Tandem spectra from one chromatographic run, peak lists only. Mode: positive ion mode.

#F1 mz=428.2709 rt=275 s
[105.0697,18], [107.0844,23], [145.1003,31], [147.1138,21], [159.1158,23], [161.1309,21],
[173.1310,20], [175.1483,18], [193.1216,23], [199.1467,23], [201.1627,16], [207.1368,29],
[213.1621,31], [235.1671,22], [245.1537,24], [261.1850,20], [319.2424,39], [320.2420,20],
[337.2523,87], [338.2559,28], [355.2633,999], [356.2653,248], [357.2690,41], [373.2743,72],
[374.2756,22], [393.2111,23], [411.2210,77], [412.2199,18]

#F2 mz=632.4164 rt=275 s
[337.2515,25], [355.2627,999], [356.2657,262], [357.2701,37], [373.2736,391], [374.2770,126],
[375.2821,21], [391.2836,36], [392.2861,23], [410.2577,47], [410.7621,13], [419.2611,39],
[419.7675,17], [427.2641,20], [428.2670,61], [428.7729,39], [429.2278,21], [447.2383,36],
[465.2509,55], [466.2557,17], [483.2609,25], [605.3886,12], [614.4009,25], [614.9016,23],
[623.4061,29], [623.9062,41], [624.4076,20], [632.4123,59]

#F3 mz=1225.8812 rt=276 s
[355.2624,327], [356.2672,88], [357.2646,16], [373.2733,999], [374.2774,283], [375.2774,36],
[391.2847,365], [392.2871,106], [393.2902,30], [409.2961,33], [763.5337,12], [764.5393,14],
[781.5619,62], [782.5676,24], [799.5734,253], [800.5764,118], [801.5880,33], [817.5827,812],
[818.5871,400], [819.5884,127], [820.5824,25]

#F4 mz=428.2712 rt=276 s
[131.0835,18], [145.0970,26], [147.1147,27], [153.0909,20], [161.1338,31], [167.1063,26],
[189.1606,25], [207.1363,21], [213.1626,50], [227.1753,20], [235.1682,18], [241.1954,28],
[245.1533,20], [259.1667,19], [299.2000,18], [319.2425,58], [320.2453,21], [337.2522,98],
[338.2512,17], [355.2632,999], [356.2666,346], [357.2689,23], [373.2743,119], [393.2087,23],
[400.2401,18], [411.2184,103], [412.2293,28], [428.2700,19]

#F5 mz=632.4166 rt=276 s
[159.1154,20], [262.1874,18], [337.2498,57], [338.2524,13], [355.2621,999], [356.2677,274],
[357.2721,36], [373.2734,448], [374.2780,115], [375.2806,21], [391.2840,40], [401.2563,24],
[410.2537,22], [418.2620,27], [419.2629,29], [428.2688,47], [428.7693,36], [429.2309,17],
[447.2398,40], [448.2556,27], [465.2550,37], [483.2617,17], [484.2644,18], [605.9055,13],
[614.9052,28], [623.4053,27], [623.9205,29], [632.4096,38]

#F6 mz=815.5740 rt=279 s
[335.2372,64], [336.2389,70], [353.2503,185], [354.2407,75], [355.2640,303], [356.2693,45],
[369.2424,44], [371.2576,559], [372.2679,122], [373.2730,192], [374.2845,70], [387.2587,85],
[388.2588,37], [389.2665,999], [390.2712,226], [391.2701,60], [405.2661,30], [407.2791,378],
[408.2842,196], [409.2963,52], [555.5284,38], [681.7346,42]

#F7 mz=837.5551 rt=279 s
[303.1709,25], [304.0374,25], [409.1947,27], [427.2400,97], [428.2377,35], [429.2619,999],
[430.2627,272], [431.2763,326], [432.2815,108], [447.2684,380], [448.2754,72], [449.2861,106],
[450.2875,37], [618.8721,26], [746.1724,28]

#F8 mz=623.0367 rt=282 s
[331.9549,57], [351.9584,53], [353.9541,41], [393.9708,182], [395.9662,45], [413.9756,118],
[415.9719,116], [455.9870,134], [457.9804,40], [475.9946,129], [477.9882,307], [478.9850,42],
[540.0056,864], [541.0049,125], [558.0152,295], [559.0161,46], [623.0299,999]

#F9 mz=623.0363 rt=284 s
[331.9528,38], [351.9601,37], [393.9706,120], [413.9778,72], [415.9743,91], [455.9872,156],
[457.9872,39], [475.9931,153], [477.9894,265], [540.0056,811], [541.0095,101], [558.0170,282],
[623.0328,999]

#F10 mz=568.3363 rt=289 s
[133.0993,41], [147.1161,50], [161.1306,42], [162.8503,36], [173.1311,33], [185.1344,30],
[227.1780,70], [245.1492,33], [309.2615,31], [319.2423,34], [337.2482,54], [355.2615,999],
[356.2673,148], [357.2828,33], [373.2751,158], [374.2800,49], [447.2432,57], [453.2542,92],
[454.2537,72], [457.6861,35], [465.2596,40], [466.2676,34], [483.2633,51], [496.2870,32],
[514.2904,63], [534.3113,32], [565.3676,33], [568.3307,39]

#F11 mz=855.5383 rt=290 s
[355.2595,24], [356.2592,49], [447.2700,86], [453.2586,40], [483.2606,67], [622.0280,30],
[855.5292,999]

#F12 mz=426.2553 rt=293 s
[145.1001,33], [225.1584,31], [227.1411,34], [245.1522,118], [253.1589,55], [259.1653,32],
[271.1686,137], [311.2025,37], [317.2269,135], [318.2294,35], [335.2361,385], [336.2407,95],
[353.2470,999], [354.2510,296], [355.2576,52], [371.2572,416], [372.2584,98], [389.2672,78],
[390.2286,37], [390.2701,34], [390.7329,36], [399.2341,45], [399.7396,40], [408.2423,92],
[409.2061,76], [417.2491,89], [417.7470,37], [426.2518,87]

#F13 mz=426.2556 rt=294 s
[193.1232,49], [225.1619,46], [227.1439,40], [245.1516,69], [253.1578,64], [259.1662,34],
[271.1681,154], [272.1717,37], [285.1854,41], [307.2404,34], [311.2029,49], [317.2266,106],
[335.2365,412], [336.2413,75], [353.2472,999], [354.2509,260], [371.2581,441], [372.2585,116],
[389.2665,142], [390.2753,42], [399.2351,98], [399.7394,44], [408.2414,118], [408.7434,56],
[409.2047,75], [417.2475,89], [417.7463,52], [426.2505,70]

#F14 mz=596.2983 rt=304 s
[180.9236,50], [274.9141,67], [276.1718,71], [413.2694,57], [578.2779,118], [594.2880,112],
[594.3416,324], [596.2912,999]

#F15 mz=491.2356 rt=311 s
[146.0082,27], [147.1155,38], [244.1698,25], [303.2025,25], [417.2169,32], [419.2253,29],
[427.2145,56], [429.2634,135], [432.2648,33], [433.2300,26], [435.2318,34], [445.2280,904],
[446.2256,229], [447.2328,143], [454.2521,25], [456.2304,26], [463.2362,999], [464.2399,292],
[465.2501,129], [466.2632,33]

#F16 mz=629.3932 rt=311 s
[271.1774,62], [325.1096,57], [333.7334,68], [351.1970,55], [353.2445,75], [355.2640,168],
[371.2563,462], [373.2742,63], [426.2537,999], [426.7551,300], [427.2544,145], [427.7570,79],
[428.2521,111], [429.2529,61], [445.2233,119], [463.2402,212]

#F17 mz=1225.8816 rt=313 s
[355.2635,93], [356.2661,24], [373.2741,388], [374.2773,97], [375.2811,14], [391.2845,58],
[392.2885,14], [781.5623,26], [782.5647,14], [799.5729,113], [800.5772,67], [801.5795,18],
[817.5839,999], [818.5872,516], [819.5901,139], [820.5933,25]

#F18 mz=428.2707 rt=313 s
[145.1012,13], [147.1156,20], [159.1158,24], [161.1320,16], [199.1488,20], [213.1634,24],
[227.1417,15], [227.1795,16], [241.1949,17], [245.1530,46], [247.1680,24], [259.1684,16],
[261.1839,19], [273.1847,17], [319.2415,19], [337.2530,36], [355.2631,999], [356.2659,268],
[357.2691,38], [373.2742,77], [374.2755,16], [411.2233,27]

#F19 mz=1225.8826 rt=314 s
[355.2633,93], [356.2670,23], [373.2737,358], [374.2774,91], [375.2802,11], [391.2839,56],
[392.2885,14], [781.5615,25], [782.5647,15], [799.5734,112], [800.5759,53], [801.5807,18],
[817.5839,999], [818.5868,522], [819.5906,143], [820.5928,25]

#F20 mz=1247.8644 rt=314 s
[355.2620,11], [373.2749,28], [426.3208,41], [427.3253,24], [431.2765,230], [432.2798,59],
[449.2887,11], [632.4119,36], [632.9123,24], [633.4161,10], [817.5829,67], [818.5872,87],
[819.5911,32], [834.6088,15], [835.6129,34], [836.5529,15], [836.6111,19], [837.0607,25],
[837.5580,18], [839.5646,999], [840.5687,517], [841.5723,141], [842.5748,28], [855.5286,34],
[856.5332,23]

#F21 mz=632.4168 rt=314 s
[319.2427,19], [337.2534,35], [355.2629,999], [356.2673,248], [357.2687,31], [373.2729,455],
[374.2760,125], [375.2803,16], [401.2522,31], [410.2566,46], [410.7588,39], [419.2614,35],
[419.7608,19], [428.2676,59], [428.7715,34], [429.2698,19], [431.2758,44], [437.2739,64],
[437.7780,29], [447.2401,62], [448.2442,17], [465.2512,97], [466.2551,29], [483.2626,37],
[614.4070,23], [623.4042,24], [623.9072,31], [632.4117,36]

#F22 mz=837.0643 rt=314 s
[355.2623,58], [356.2663,16], [373.2737,143], [374.2770,37], [391.2843,20], [426.3209,191],
[427.3253,48], [429.2597,19], [431.2768,999], [432.2801,195], [433.2833,22], [449.2867,55],
[450.2905,12], [623.4064,19], [623.9076,12], [632.4122,106], [632.9136,77], [633.4152,40],
[633.9164,12], [799.5720,15], [817.5835,87], [818.5863,47], [819.5890,15]

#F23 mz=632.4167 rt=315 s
[337.2514,34], [355.2632,999], [356.2658,262], [357.2683,33], [373.2732,422], [374.2758,109],
[391.2802,14], [401.2510,24], [401.7525,13], [410.2593,36], [410.7568,38], [419.2617,25],
[428.2677,62], [428.7737,22], [431.2802,52], [432.2806,18], [437.2724,48], [437.7752,32],
[438.2734,13], [447.2428,74], [465.2515,136], [466.2549,37], [483.2658,28], [614.3992,26],
[614.9105,13], [623.4054,31], [623.9067,21], [632.4102,34]

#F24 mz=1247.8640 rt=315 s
[373.2743,29], [374.2802,11], [426.3216,56], [427.3256,38], [431.2762,244], [432.2791,40],
[449.2858,17], [632.4115,18], [632.9130,22], [633.4148,12], [817.5837,53], [818.5878,101],
[819.5905,35], [834.6085,15], [835.6142,31], [836.6152,16], [837.5504,11], [839.5652,999],
[840.5664,502], [841.5699,132], [842.5630,31], [855.5287,27], [856.5350,17]

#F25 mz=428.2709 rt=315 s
[145.1003,15], [147.1151,18], [159.1149,11], [161.1320,13], [199.1448,15], [213.1637,25],
[227.1411,14], [241.1954,17], [245.1524,43], [259.1662,13], [261.1848,12], [319.2391,22],
[337.2532,43], [338.2560,18], [355.2627,999], [356.2663,269], [357.2682,42], [373.2730,93],
[374.2757,26], [411.2208,16]

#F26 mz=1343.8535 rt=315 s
[431.2770,29], [839.5653,999], [840.5687,514], [841.5691,129], [842.5764,31], [1247.8606,17],
[1248.8657,10]

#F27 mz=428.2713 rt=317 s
[109.0956,12], [119.0859,19], [145.1052,14], [147.1165,17], [159.1166,14], [162.1338,19],
[175.1478,15], [207.1414,28], [213.1618,28], [215.1792,24], [227.1422,32], [227.1779,17],
[241.1930,19], [245.1524,53], [259.1701,14], [270.1034,12], [275.2014,15], [319.2420,41],
[337.2449,43], [355.1999,13], [355.2640,999], [356.2659,225], [357.2719,59], [373.2706,172],
[374.2766,32], [377.2487,18], [411.2246,33], [413.3042,38]

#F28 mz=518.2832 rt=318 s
[73.0636,44], [207.1003,37], [302.1938,40], [389.8779,36], [395.2276,300], [396.2359,54],
[412.2268,54], [413.2362,851], [414.2410,251], [415.2435,114], [431.2450,999], [432.2517,356],
[449.2578,976], [450.2575,297], [451.2582,48], [460.1275,36], [467.2680,122], [468.2743,48],
[477.2582,68]

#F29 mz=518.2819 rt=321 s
[95.0866,11], [395.2281,217], [395.8247,11], [396.2269,104], [413.1900,27], [413.2361,516],
[414.1881,11], [414.2407,173], [415.2411,54], [419.2625,12], [431.2478,970], [432.2505,233],
[433.2472,25], [434.2763,12], [435.2441,11], [449.2573,739], [450.2615,208], [451.2629,58],
[453.2444,13], [467.2685,999], [468.1992,11], [468.2714,307], [469.2711,42], [471.2601,13],
[472.2732,12], [485.2771,47], [486.2834,13], [495.2643,15]

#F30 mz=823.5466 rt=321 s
[355.2560,18], [357.2781,269], [358.2833,90], [359.2872,20], [413.2364,164], [414.2331,26],
[415.2820,29], [429.2631,33], [431.2539,309], [432.2532,158], [433.2773,20], [449.2573,331],
[450.2588,110], [451.2653,49], [467.2683,801], [468.2769,207], [469.2719,75], [471.2620,17],
[485.2762,28], [582.3645,18], [769.5135,18], [770.5049,22], [787.5212,48], [788.5110,41],
[805.5353,144], [806.5386,94], [807.5374,34], [823.5402,999]

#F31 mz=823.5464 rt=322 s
[195.1328,16], [247.1686,16], [357.2797,396], [358.2822,74], [375.2885,17], [413.2387,96],
[414.2408,23], [415.2606,17], [431.2468,410], [432.2536,116], [433.2411,19], [449.2566,449],
[450.2621,150], [451.2729,18], [467.2692,999], [468.2689,263], [469.2740,31], [485.2769,59],
[486.2844,19], [718.5420,14], [769.5065,44], [770.5101,20], [787.5197,64], [788.5202,54],
[789.5220,19], [805.5285,190], [806.5327,80], [823.5392,983]

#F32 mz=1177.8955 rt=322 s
[339.2702,30], [340.2720,11], [357.2785,999], [358.2823,248], [359.2915,27], [375.2893,246],
[376.2924,62], [377.3033,14], [749.5677,30], [750.5705,20], [767.5820,20]

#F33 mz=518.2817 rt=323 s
[84.0803,10], [331.1537,14], [395.2257,274], [396.2289,65], [397.2042,14], [397.2480,11],
[413.2370,539], [414.2392,152], [415.2439,17], [417.2332,20], [431.2474,999], [432.2502,264],
[433.2503,55], [434.2776,12], [449.2563,737], [449.3827,11], [450.2585,160], [451.2601,34],
[452.2665,17], [453.2546,11], [467.2667,889], [467.3467,11], [468.2705,287], [469.2778,50],
[485.2795,41], [486.2797,13]

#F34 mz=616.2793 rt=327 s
[123.1138,131], [150.1362,131], [164.9219,191], [170.9764,133], [172.9420,294], [201.1611,169],
[213.9699,139], [233.9544,121], [272.9957,123], [290.9257,125], [393.9694,211], [395.2305,276],
[413.2375,540], [414.2357,248], [431.2521,290], [442.2624,115], [455.9852,224], [475.9936,165],
[477.9846,421], [492.2122,401], [493.1927,473], [494.2017,210], [511.2028,546], [520.0026,161],
[540.0073,999], [557.1519,131], [558.0171,346], [585.2750,336]

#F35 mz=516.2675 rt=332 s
[135.0818,52], [274.9178,52], [354.8955,48], [365.3225,68], [429.2310,285], [430.2361,130],
[431.2624,63], [447.2426,359], [448.2427,93], [463.2867,119], [465.2523,999], [466.2554,188]

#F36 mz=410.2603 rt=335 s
[81.0688,32], [95.0844,44], [145.1022,29], [147.1128,46], [149.1294,29], [159.1149,38],
[161.1301,61], [173.1306,60], [199.1472,44], [207.1374,26], [227.1821,45], [241.1943,43],
[247.1683,29], [255.2075,31], [259.1701,29], [319.2408,45], [320.2415,26], [337.2527,411],
[338.2537,75], [355.2628,999], [356.2643,276], [357.2739,43], [373.2729,304], [374.2785,102],
[375.2815,26], [391.2828,26], [392.2444,79], [392.7486,31]

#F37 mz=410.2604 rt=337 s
[95.0823,48], [107.0843,46], [109.1013,37], [135.1139,55], [147.1140,50], [149.1336,82],
[161.1294,69], [162.1374,40], [187.1467,70], [191.1429,62], [193.1264,50], [203.1430,39],
[207.1369,55], [213.1713,40], [227.1507,41], [309.2584,39], [319.2379,112], [328.0022,47],
[337.2509,421], [338.2530,59], [353.2516,58], [355.2644,999], [356.2674,342], [357.2733,195],
[373.2724,371], [374.2765,114], [392.2495,121], [392.7500,57]

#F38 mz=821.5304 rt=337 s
[373.2684,54], [413.2635,45], [429.2349,349], [430.2324,107], [431.2413,48], [431.2873,56],
[432.2839,30], [447.2442,999], [448.2462,294], [449.2573,93], [465.2498,383], [466.2513,75],
[467.2679,137], [468.2697,70], [803.5145,31], [805.5311,94], [819.5057,74], [821.5273,523]

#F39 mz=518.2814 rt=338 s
[201.8998,33], [262.2516,67], [277.2221,34], [395.2251,105], [396.2594,38], [403.0533,33],
[411.2278,41], [413.2376,298], [414.2291,45], [427.2990,34], [429.2309,313], [430.2326,153],
[431.2449,323], [432.2472,123], [433.2588,37], [434.2441,38], [447.2411,999], [448.2439,250],
[449.2568,542], [450.2554,127], [451.2703,35], [465.2574,327], [466.2596,103], [467.2657,214],
[468.2783,122], [469.2834,50], [477.2504,136]

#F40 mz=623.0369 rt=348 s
[125.9897,42], [289.9443,45], [331.9539,45], [351.9633,67], [393.9707,135], [413.9770,121],
[415.9716,95], [455.9869,138], [475.9934,177], [477.9900,304], [540.0064,827], [541.0079,74],
[558.0178,284], [623.0313,999]

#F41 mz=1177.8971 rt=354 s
[339.2669,21], [357.2785,999], [358.2820,246], [359.2856,38], [375.2891,377], [376.2921,99],
[377.2945,15], [393.2996,95], [394.3041,21], [749.5712,53], [750.5762,24], [767.5832,26],
[768.5860,15], [785.5928,277], [786.5959,140], [787.5996,40]

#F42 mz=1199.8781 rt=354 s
[357.2791,94], [358.2819,21], [415.2817,999], [416.2855,241], [417.2863,38], [433.2927,213],
[434.2952,55], [611.4283,83], [611.9299,62], [612.4303,27], [778.0532,10], [786.5571,14],
[795.5632,14], [796.0663,14], [804.5645,16], [805.0702,18], [805.5379,19], [806.5341,10],
[807.5749,304], [808.5783,153], [809.5820,51]

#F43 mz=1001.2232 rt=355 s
[357.2780,999], [358.2828,236], [375.2872,87], [415.2821,254], [416.2848,72], [590.4097,116],
[590.9120,83], [599.4123,92], [599.9141,104], [608.4202,68], [611.4296,668], [611.9307,466],
[612.4288,192], [777.5480,151], [778.0508,164], [778.5572,86], [786.5532,171], [787.0555,205],
[787.5526,144], [795.5623,242], [796.0618,233], [796.5627,115], [804.5659,328], [805.0684,304],
[805.5637,245], [806.0747,101], [806.5372,95], [807.5741,128]

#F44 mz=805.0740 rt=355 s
[355.2620,10], [357.2787,425], [358.2814,97], [359.2862,13], [375.2899,25], [415.2814,999],
[416.2856,197], [417.2930,18], [433.2921,200], [434.2955,44], [787.5181,36], [788.5217,22]

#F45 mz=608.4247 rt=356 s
[149.1289,11], [161.1314,12], [175.1464,16], [189.1605,10], [195.1371,16], [207.1399,11],
[215.1771,16], [229.1950,13], [235.1673,11], [247.1710,16], [275.1970,22], [321.2554,17],
[339.2657,25], [355.2563,11], [357.2785,999], [358.2808,253], [359.2860,41], [415.2816,65],
[416.2875,15], [431.2484,137], [432.2507,39], [433.2882,16], [449.2580,311], [450.2602,104],
[451.2645,29], [467.2663,57], [468.2707,22]

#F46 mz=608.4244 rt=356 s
[135.1152,20], [161.1317,22], [175.1465,12], [195.1390,29], [201.1615,20], [215.1778,18],
[243.2089,17], [247.1698,20], [261.1888,12], [275.2025,20], [339.2672,31], [355.2607,12],
[357.2785,999], [358.2807,268], [359.2845,23], [375.2882,13], [413.2326,25], [415.2854,50],
[416.2864,13], [431.2467,172], [432.2495,27], [433.2824,14], [449.2589,387], [450.2638,99],
[451.2607,13], [453.2448,13], [467.2646,83], [468.2700,16]

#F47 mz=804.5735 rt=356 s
[357.2781,362], [358.2812,105], [359.2851,13], [375.2890,23], [415.2815,999], [416.2841,230],
[417.2858,19], [433.2926,231], [434.2946,32], [787.5146,27], [788.5236,14]

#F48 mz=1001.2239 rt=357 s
[357.2788,999], [358.2823,215], [415.2777,254], [416.2847,105], [590.4114,137], [590.9135,87],
[599.4100,85], [611.4276,666], [611.9251,253], [612.4387,118], [612.9281,72], [777.5518,128],
[778.0555,130], [786.5556,150], [787.0590,158], [787.5157,132], [788.5267,75], [795.5609,169],
[796.0586,185], [796.5607,125], [804.5708,281], [805.0663,298], [805.5397,257], [806.0703,128],
[806.5300,120], [807.5687,206], [823.5362,75], [841.5458,111]

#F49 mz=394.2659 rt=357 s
[81.0712,98], [85.0258,85], [107.0863,96], [109.1022,136], [121.0997,92], [133.0993,189],
[147.1147,156], [149.1296,113], [161.1334,99], [175.1507,251], [195.1358,310], [201.1658,134],
[210.1585,85], [221.1485,106], [243.2059,88], [247.1725,117], [256.9726,80], [275.1978,217],
[301.2187,83], [357.2770,999], [358.2788,261]

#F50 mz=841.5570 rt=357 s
[275.1983,72], [355.2625,62], [357.2769,373], [358.2804,151], [416.2835,50], [428.1986,47],
[431.2445,279], [432.2477,114], [442.2259,50], [445.2896,77], [447.2244,47], [449.2598,911],
[450.2556,274], [467.2689,226], [468.2728,59], [582.8686,48], [591.3743,104], [618.3882,77],
[618.8879,62], [627.3949,98], [627.9044,54], [636.4001,55], [818.2370,55], [823.5355,159],
[824.0321,57], [824.5589,187], [825.5573,85], [841.5566,999]

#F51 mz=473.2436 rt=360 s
[80.9471,125], [366.9450,56], [395.2256,259], [413.2348,250], [415.2876,81], [421.2540,56],
[431.2509,613], [432.2587,144], [447.2460,134], [449.2569,999], [450.2604,96], [467.2740,220]

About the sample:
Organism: Homo sapiens
MS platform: maXis
Preparation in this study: Fecal extracts analysed by C18 reversed-phase UHPLC coupled to a high-resolution Q-Exactive mass spectrometer.
Clinical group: Crohn's disease
Material: feces
Title: IBD Severity Part 2 Human Samples
